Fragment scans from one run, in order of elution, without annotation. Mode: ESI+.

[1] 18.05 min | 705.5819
STRONG (25-100%): 184.074 | WEAK (0-25%): 185.077 / 186.078 / 125.000

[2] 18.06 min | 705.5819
STRONG (25-100%): 184.053 / 185.067 | WEAK (0-25%): 687.621 / 186.071 / 686.630

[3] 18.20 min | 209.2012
STRONG (25-100%): 191.081 / 182.207 / 149.045 / 167.132 | WEAK (0-25%): 124.145 / 151.083 / 166.147 / 181.201 / 163.161 / 123.146 / 165.205 / 168.033 / 147.023 / 177.203

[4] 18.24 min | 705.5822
STRONG (25-100%): 184.074 / 185.077 | WEAK (0-25%): 186.078

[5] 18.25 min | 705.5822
STRONG (25-100%): 184.035 / 185.029 | WEAK (0-25%): 687.613 / 186.056 / 686.440 / 645.423

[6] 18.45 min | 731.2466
STRONG (25-100%): 184.074 / 237.080 | WEAK (0-25%): 238.080 / 185.077 / 311.099 / 312.099 / 163.061

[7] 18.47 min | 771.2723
STRONG (25-100%): 184.074 / 162.956 / 711.428 | WEAK (0-25%): 712.434 / 549.493 / 550.504 / 554.442 / 244.099 / 529.331 / 206.164 / 136.177 / 118.102 / 486.379 / 110.882 / 121.143 / 136.881 / 166.943

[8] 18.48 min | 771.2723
STRONG (25-100%): 711.472 / 712.500 | WEAK (0-25%): 184.029 / 587.550 / 753.547

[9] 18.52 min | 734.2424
STRONG (25-100%): 685.209 / 184.026 | WEAK (0-25%): 185.064 / 684.387 / 239.084 / 237.070 / 238.037 / 683.321

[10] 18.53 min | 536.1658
STRONG (25-100%): 281.052 / 299.063 / 149.045 / 415.038 | WEAK (0-25%): 344.977 / 147.066 / 341.019 / 326.967 / 221.085 / 223.064 / 359.030 / 167.056 / 239.096 / 225.044 / 355.071

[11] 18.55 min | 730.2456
STRONG (25-100%): 681.270 | WEAK (0-25%): 184.090 / 237.078 / 680.628

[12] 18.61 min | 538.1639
STRONG (25-100%): 283.049 / 417.035 / 281.052 / 149.045 / 301.060 / 299.062 / 282.052 | WEAK (0-25%): 147.066 / 300.063 / 151.042 / 343.016 / 346.975 / 328.964 / 221.085 / 416.039 / 415.036 / 361.028 / 150.044

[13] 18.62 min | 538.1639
STRONG (25-100%): 521.093 / 505.118 | WEAK (0-25%): 283.010 / 281.065 / 282.096 / 299.004

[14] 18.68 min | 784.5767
STRONG (25-100%): 184.039 | WEAK (0-25%): 185.029 / 186.025 / 725.562 / 767.423

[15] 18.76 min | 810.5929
STRONG (25-100%): 183.961 / 185.044 | WEAK (0-25%): 793.534 / 186.038 / 752.537 / 648.632 / 792.864

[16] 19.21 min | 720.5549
STRONG (25-100%): 184.080 | WEAK (0-25%): 597.522 / 579.530 / 185.055 / 702.514 / 703.415 / 186.155 / 662.526

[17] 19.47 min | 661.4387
STRONG (25-100%): 605.377 / 549.314 / 661.439 | WEAK (0-25%): 493.251

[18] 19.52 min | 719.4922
STRONG (25-100%): 184.044 | WEAK (0-25%): 185.048 / 701.532 / 659.300 / 661.441 / 702.536 / 607.361 / 589.382

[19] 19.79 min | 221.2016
STRONG (25-100%): 203.184 / 204.120 | WEAK (0-25%): 161.105 / 133.148 / 175.186 / 163.084 / 147.089 / 165.049 / 179.098 / 162.141 / 193.097 / 177.049 / 150.996 / 164.214 / 125.120 / 177.997 / 145.172 / 160.116

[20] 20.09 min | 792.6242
STRONG (25-100%): 184.074 | WEAK (0-25%): 262.253 / 478.330 / 104.107 / 733.516 / 146.982 / 609.519 / 733.218 / 264.271 / 774.588 / 668.450 / 422.144 / 622.255 / 679.465 / 279.185 / 144.184 / 166.076 / 171.170

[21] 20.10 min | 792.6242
STRONG (25-100%): 733.641 / 774.572 / 651.537 / 478.401 / 734.639 / 612.611 | WEAK (0-25%): 183.964 / 664.222 / 262.330 / 762.871 / 732.691 / 630.768 / 775.484 / 504.451 / 756.690 / 757.668 / 521.579 / 753.670

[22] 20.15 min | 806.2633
STRONG (25-100%): 237.080 / 238.080 | WEAK (0-25%): 239.076 / 311.098 / 313.096 / 163.061 / 312.100

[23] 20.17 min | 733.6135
STRONG (25-100%): 184.072 | WEAK (0-25%): 185.016 / 715.574 / 714.516 / 186.070

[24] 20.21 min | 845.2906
STRONG (25-100%): 784.583 / 504.347 / 478.352 / 785.484 / 760.551 / 774.712 / 505.440 / 479.219 | WEAK (0-25%): 786.527 / 588.332 / 799.750 / 506.294 / 480.354 / 562.309 / 550.103 / 826.676 / 661.613 / 507.417

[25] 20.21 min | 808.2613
STRONG (25-100%): 237.080 / 239.076 / 238.080 | WEAK (0-25%): 240.078 / 241.073 / 146.982 / 264.270 / 265.272 / 184.074 / 311.098 / 313.095 / 163.061 / 625.517 / 312.100

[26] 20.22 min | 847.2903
STRONG (25-100%): 787.724 / 775.801 / 549.333 / 829.727 / 504.504 / 782.751 / 577.606 / 762.677 | WEAK (0-25%): 506.375 / 505.432 / 478.355 / 771.884 / 294.119 / 578.775 / 786.984 / 830.826 / 479.396 / 769.114

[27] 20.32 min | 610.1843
STRONG (25-100%): 355.071 / 221.085 | WEAK (0-25%): 281.052 / 285.010 / 400.986 / 149.045 / 267.000 / 299.062 / 415.038 / 239.096 / 147.066 / 418.996 / 344.977 / 326.966

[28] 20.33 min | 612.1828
STRONG (25-100%): 357.069 / 355.071 / 356.071 / 221.085 | WEAK (0-25%): 149.045 / 281.052 / 402.984 / 285.010 / 287.007 / 223.081 / 417.036 / 283.049 / 299.062 / 266.999 / 301.060 / 239.096 / 286.010 / 222.085

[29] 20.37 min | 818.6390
STRONG (25-100%): 760.630 | WEAK (0-25%): 504.419 / 801.651 / 677.623 / 782.676 / 759.658 / 478.282 / 800.284 / 783.744 / 775.446 / 184.130 / 774.602 / 633.638 / 798.635 / 810.517 / 443.437 / 758.167 / 551.635

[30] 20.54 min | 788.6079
STRONG (25-100%): 183.994 / 185.007 | WEAK (0-25%): 186.024 / 771.584

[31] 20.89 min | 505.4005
STRONG (25-100%): 496.837 / 487.347 / 488.301 / 445.234 | WEAK (0-25%): 447.256 / 497.532 / 357.279 / 446.297 / 417.156 / 421.175 / 473.533 / 431.249 / 462.289 / 364.395 / 449.507 / 377.701 / 469.462 / 401.320

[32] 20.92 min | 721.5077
STRONG (25-100%): 721.517 / 661.435 | WEAK (0-25%): 663.454 / 703.524 / 640.930 / 662.260 / 632.818 / 547.189 / 645.606 / 477.440 / 409.198 / 601.975 / 647.634 / 345.193 / 685.285 / 698.923 / 391.277 / 494.493

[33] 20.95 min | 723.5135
STRONG (25-100%): 664.457 / 723.510 / 663.466 / 705.397 / 599.588 / 706.496 | WEAK (0-25%): 607.505 / 608.346 / 662.612 / 309.218 / 667.620 / 638.026 / 625.602 / 509.524 / 679.196 / 593.427 / 609.318 / 353.233

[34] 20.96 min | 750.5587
STRONG (25-100%): 184.074 | WEAK (0-25%): 185.077 / 186.077 / 495.254 / 161.061 / 572.281 / 250.714 / 449.183 / 448.547 / 652.223 / 249.152 / 275.878 / 138.004 / 332.269

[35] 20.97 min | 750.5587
STRONG (25-100%): 184.160 / 663.536 | WEAK (0-25%): 185.132 / 625.590 / 626.601 / 664.613 / 732.585 / 649.047 / 364.283 / 387.364 / 707.468 / 373.175 / 340.340 / 719.467 / 733.334 / 465.274 / 690.459 / 607.407

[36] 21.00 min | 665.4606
STRONG (25-100%): 498.277 / 497.273 / 554.339 / 553.336 / 610.402 / 496.271 | WEAK (0-25%): 441.212 / 552.331 / 442.215 / 495.248 / 609.396 / 440.209 / 292.980 / 405.157 / 229.978 / 370.955 / 401.193 / 386.152

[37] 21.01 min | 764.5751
STRONG (25-100%): 102.128 | WEAK (0-25%): 184.074

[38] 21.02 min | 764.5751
STRONG (25-100%): 663.486 / 746.571 / 378.237 / 404.401 / 583.643 | WEAK (0-25%): 747.585 / 387.166 / 184.112 / 609.435 / 664.505 / 705.430 / 706.774 / 601.763 / 728.619 / 704.536 / 679.508 / 264.303 / 309.305

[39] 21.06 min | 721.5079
STRONG (25-100%): 185.182 / 184.067 / 663.323 / 691.345 / 618.426 / 548.228 / 685.521 / 678.271 / 345.031 / 451.323 / 703.545 | WEAK (0-25%): 347.020 / 270.307 / 469.553 / 575.518 / 186.096 / 269.270 / 181.165

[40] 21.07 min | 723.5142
STRONG (25-100%): 664.475 / 663.475 / 705.532 / 706.526 | WEAK (0-25%): 599.606 / 598.536 / 665.435 / 634.148 / 608.532 / 593.384 / 563.351 / 649.509 / 693.871 / 607.390 / 666.126 / 704.537 / 327.195 / 578.344

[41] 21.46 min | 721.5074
STRONG (25-100%): 184.074 | WEAK (0-25%): 185.078 / 688.113 / 374.984 / 171.863 / 98.861 / 175.029 / 546.778 / 109.006 / 570.416 / 178.194 / 116.086

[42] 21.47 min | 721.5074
STRONG (25-100%): 184.099 / 703.093 / 661.419 / 704.001 | WEAK (0-25%): 663.347 / 636.219 / 185.099 / 633.446 / 461.331 / 531.283 / 685.470 / 693.399 / 662.424 / 647.510 / 639.167 / 664.036 / 563.450 / 486.977

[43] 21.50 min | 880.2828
STRONG (25-100%): 237.080 / 238.081 | WEAK (0-25%): 239.076 / 311.099 / 163.061 / 223.064 / 207.069 / 313.096 / 312.100

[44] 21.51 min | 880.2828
STRONG (25-100%): 831.278 | WEAK (0-25%): 830.596 / 237.093 / 829.755 / 238.053 / 239.062 / 609.213

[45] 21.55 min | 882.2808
STRONG (25-100%): 237.080 / 239.076 / 238.080 | WEAK (0-25%): 240.077 / 311.098 / 163.061 / 313.096 / 223.064 / 241.073 / 225.061 / 312.099 / 207.068 / 165.057

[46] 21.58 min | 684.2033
STRONG (25-100%): 341.019 / 355.071 / 359.029 / 221.085 / 429.090 | WEAK (0-25%): 149.045 / 225.043 / 281.052 / 285.010 / 400.985 / 239.096 / 299.062 / 207.033 / 147.066 / 267.000 / 475.005 / 223.064 / 418.996

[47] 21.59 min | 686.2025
STRONG (25-100%): 341.019 / 343.016 / 221.085 / 357.068 / 361.027 / 359.029 / 342.019 / 355.071 / 149.045 / 431.088 / 225.044 / 360.030 / 356.071 | WEAK (0-25%): 281.052 / 223.080 / 429.090 / 430.090 / 285.011

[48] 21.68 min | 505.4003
STRONG (25-100%): 497.046 / 487.390 / 488.335 | WEAK (0-25%): 447.372 / 446.684 / 445.512 / 461.189 / 475.018 / 431.141 / 477.542 / 459.476 / 469.299 / 429.455 / 417.309 / 207.106 / 421.280 / 385.305 / 331.202

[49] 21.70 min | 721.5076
STRONG (25-100%): 184.073 | WEAK (0-25%): 185.076 / 454.515 / 376.104 / 607.718 / 147.034 / 577.439 / 104.926 / 503.377 / 717.878 / 590.909 / 485.938 / 142.927 / 181.138

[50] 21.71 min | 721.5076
STRONG (25-100%): 661.497 / 703.698 / 184.145 / 663.562 / 704.637 / 591.224 / 703.000 | WEAK (0-25%): 636.436 / 227.187 / 597.504 / 685.663 / 531.239 / 660.201 / 679.022 / 549.512 / 687.274 / 677.257 / 401.285

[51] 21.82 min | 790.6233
STRONG (25-100%): 184.038 | WEAK (0-25%): 185.011 / 186.025 / 747.489

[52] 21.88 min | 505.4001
STRONG (25-100%): 447.289 / 446.275 / 163.016 | WEAK (0-25%): 302.933 / 124.981 / 306.789 / 111.031 / 219.782 / 161.851 / 340.124 / 412.308 / 321.393

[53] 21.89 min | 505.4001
STRONG (25-100%): 447.335 / 496.787 / 487.332 / 497.442 / 488.362 | WEAK (0-25%): 446.400 / 445.200 / 476.326 / 475.122 / 363.241 / 253.266 / 431.265 / 375.298 / 267.214 / 461.217 / 400.199 / 477.526 / 373.210

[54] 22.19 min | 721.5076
STRONG (25-100%): 184.074 / 652.027 / 567.301 / 196.205 / 716.852 / 663.591 / 112.033 / 365.325

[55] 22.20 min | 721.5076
STRONG (25-100%): 703.546 / 636.289 / 704.454 / 661.544 / 663.365 | WEAK (0-25%): 591.434 / 580.713 / 645.462 / 535.354 / 465.327 / 533.260 / 183.990 / 563.378 / 685.520 / 705.097 / 387.257 / 633.447 / 647.503

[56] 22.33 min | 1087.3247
STRONG (25-100%): 1068.689 / 937.355 / 1002.580 / 885.510 / 1038.301 / 1027.612 / 800.164 / 520.275 / 1029.724 / 874.841 / 863.144 / 1057.432 / 897.733 / 552.582 / 1026.934 / 1051.647 / 429.086 / 526.218

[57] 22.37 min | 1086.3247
STRONG (25-100%): 1069.038 / 1001.565 / 1028.407 / 1026.828 / 1050.508 / 1004.674 / 1068.005 / 1022.451 | WEAK (0-25%): 1037.287 / 729.681 / 992.453 / 503.241 / 802.686 / 936.791 / 794.679 / 629.315 / 249.200 / 502.499

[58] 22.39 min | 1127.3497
STRONG (25-100%): 1109.883 / 1108.915 / 1069.713 / 1084.734 / 1068.938 / 1076.404 / 1083.562 | WEAK (0-25%): 1042.006 / 1028.146 / 1042.948 / 1029.810 / 1045.010 / 1118.746 / 1091.700 / 497.128 / 939.662 / 1092.562 / 777.548

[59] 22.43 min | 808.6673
STRONG (25-100%): 184.074 / 625.575 / 185.077 | WEAK (0-25%): 749.564 / 262.253 / 186.077 / 198.089 / 790.456 / 264.270 / 146.981 / 748.371 / 329.139 / 493.089 / 304.830 / 483.282 / 804.059 / 795.647 / 126.981

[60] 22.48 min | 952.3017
STRONG (25-100%): 903.321 | WEAK (0-25%): 902.632 / 237.061 / 681.186 / 607.174 / 311.104

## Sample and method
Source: Homo sapiens
Mass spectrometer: LTQ Velos ETD
Clinical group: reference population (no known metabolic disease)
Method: lipidomics LC-MS/MS positive mode
Material: cerebrospinal fluid
Study: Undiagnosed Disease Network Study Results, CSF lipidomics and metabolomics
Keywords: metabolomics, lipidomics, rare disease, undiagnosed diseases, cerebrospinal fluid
